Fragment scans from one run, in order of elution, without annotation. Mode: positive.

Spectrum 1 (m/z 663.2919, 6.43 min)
strong (>30%): 337.2728 622.0285
medium (5-30%): 155.0086 211.0306 229.0458 234.9769 338.2767 339.2761 477.9845 540.0095 623.0283
weak (<5%): 362.2770 511.1384

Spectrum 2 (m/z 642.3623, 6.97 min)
strong (>30%): 188.0909 339.2900 558.3181
medium (5-30%): 122.0595 140.0721 152.0680 189.0946 206.0965 220.0348 294.0712 340.2932 540.3034 559.3202 606.3441
weak (<5%): 324.0903 459.2458 588.3323

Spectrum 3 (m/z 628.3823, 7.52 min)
strong (>30%): 152.0694 188.0917 276.0618 544.3419
medium (5-30%): 122.0598 123.0648 140.0687 170.0822 189.0942 206.1013 220.0359 466.3274 526.3372 545.3442 546.3536 574.3533 592.3655 593.3702
weak (<5%): 106.0666 124.0730 134.0575 153.0717 202.0256 221.0380 250.0481 277.0654 294.3138 306.0724 307.1584 527.3317 528.3538 556.3384 575.3576 628.3879

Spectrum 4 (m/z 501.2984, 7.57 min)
strong (>30%): 341.3064 461.2653
medium (5-30%): 120.9678 195.0020 342.3055 381.2960 443.2587 462.2715
weak (<5%): 477.2425

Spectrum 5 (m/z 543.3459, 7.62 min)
strong (>30%): 104.1071 487.2786
medium (5-30%): 146.9822 341.3034 488.2839 543.3457
weak (<5%): 184.0746 240.0969 477.2397 506.3597 513.8144

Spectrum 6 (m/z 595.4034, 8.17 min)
strong (>30%): 317.1787 335.1889
medium (5-30%): 318.1808 336.1930
weak (<5%): 337.1926

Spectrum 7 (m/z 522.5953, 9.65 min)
strong (>30%): 522.5963
medium (5-30%): 184.0733 381.3312

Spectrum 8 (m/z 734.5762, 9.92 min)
strong (>30%): 184.0732
medium (5-30%): 185.0771 591.5696 592.5778 734.5674
weak (<5%): 117.0912 157.1237 335.2601

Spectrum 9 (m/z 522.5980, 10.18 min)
strong (>30%): 522.5972
medium (5-30%): 184.0724

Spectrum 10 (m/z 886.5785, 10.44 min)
strong (>30%): 583.5074 584.5146
medium (5-30%): 95.0759 109.0998 122.0618 133.1039 137.1310 152.0710 188.0911 206.1027 220.0358 269.0574 286.0635 303.2665 305.9789 326.0592 337.2788 538.2969 585.5148 587.5029 802.5432 803.5375 851.5729 883.4816 883.5491 886.5772
weak (<5%): 135.1179 304.0771 384.7345

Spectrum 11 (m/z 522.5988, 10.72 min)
strong (>30%): 522.5988
medium (5-30%): 184.0710 190.9000 520.5883

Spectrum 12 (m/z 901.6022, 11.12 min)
strong (>30%): 901.5981
medium (5-30%): 601.5192 602.5287 897.7475 898.7599 899.6177 899.7587
weak (<5%): 878.6016

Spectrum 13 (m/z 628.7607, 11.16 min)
strong (>30%): 628.7587
medium (5-30%): 447.2898

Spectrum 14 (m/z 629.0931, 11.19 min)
strong (>30%): 629.0924
weak (<5%): 342.2235

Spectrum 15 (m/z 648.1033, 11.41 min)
strong (>30%): 648.1071
weak (<5%): 447.2968 525.3243 621.4193

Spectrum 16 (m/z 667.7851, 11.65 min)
strong (>30%): 666.7728 667.1035 667.4448 667.7855 668.1205
medium (5-30%): 667.2220

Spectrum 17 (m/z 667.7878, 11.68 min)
strong (>30%): 667.7859
medium (5-30%): 380.2435
weak (<5%): 481.8105 563.3792 601.4724 651.4349

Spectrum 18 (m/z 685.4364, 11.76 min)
strong (>30%): 685.4359

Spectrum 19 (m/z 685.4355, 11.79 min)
strong (>30%): 685.4363

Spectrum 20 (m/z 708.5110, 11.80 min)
strong (>30%): 495.2668 551.3299 552.3332 607.3926 608.3958 663.4551 664.4569
medium (5-30%): 439.2043 496.2699 609.4001 665.4586
weak (<5%): 440.2064 497.2825 553.3307 687.4686 708.5147

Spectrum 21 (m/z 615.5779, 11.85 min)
strong (>30%): 615.5825

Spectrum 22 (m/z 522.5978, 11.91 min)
strong (>30%): 522.5966
weak (<5%): 520.5838

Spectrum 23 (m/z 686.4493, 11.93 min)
strong (>30%): 615.4993 686.4452
medium (5-30%): 616.4974 617.5013 670.7917
weak (<5%): 475.2854 671.4495 671.7792 683.4365

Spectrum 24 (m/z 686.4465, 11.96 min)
strong (>30%): 615.4959 616.4989 686.4438
medium (5-30%): 617.5006 671.1285
weak (<5%): 475.2905

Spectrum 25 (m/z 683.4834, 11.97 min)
strong (>30%): 615.4974
medium (5-30%): 616.4998 617.5017
weak (<5%): 533.3378 563.3791

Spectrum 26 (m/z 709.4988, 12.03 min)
strong (>30%): 641.5106 642.5143
medium (5-30%): 643.5260 705.7895 706.1297 706.4734
weak (<5%): 663.4524 687.1315 687.4659

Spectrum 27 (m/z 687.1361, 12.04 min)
strong (>30%): 685.4322 687.1361
medium (5-30%): 615.4897 616.5015 617.4940

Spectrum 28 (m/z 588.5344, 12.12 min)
strong (>30%): 588.5331
medium (5-30%): 587.5503
weak (<5%): 588.4163

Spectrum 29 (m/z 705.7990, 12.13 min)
strong (>30%): 641.5110 705.7989
medium (5-30%): 394.2450 510.3228 597.3870 642.5168 690.1453

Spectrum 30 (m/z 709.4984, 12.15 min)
strong (>30%): 641.5111 642.5126 705.8008 706.1364 706.4703
medium (5-30%): 643.5167 690.4686 706.8099 707.1414

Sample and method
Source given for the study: food metagenome
Mass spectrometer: maXis
This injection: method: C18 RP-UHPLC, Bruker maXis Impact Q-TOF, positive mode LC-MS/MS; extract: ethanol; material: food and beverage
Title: Global Foodomics dataset 3500
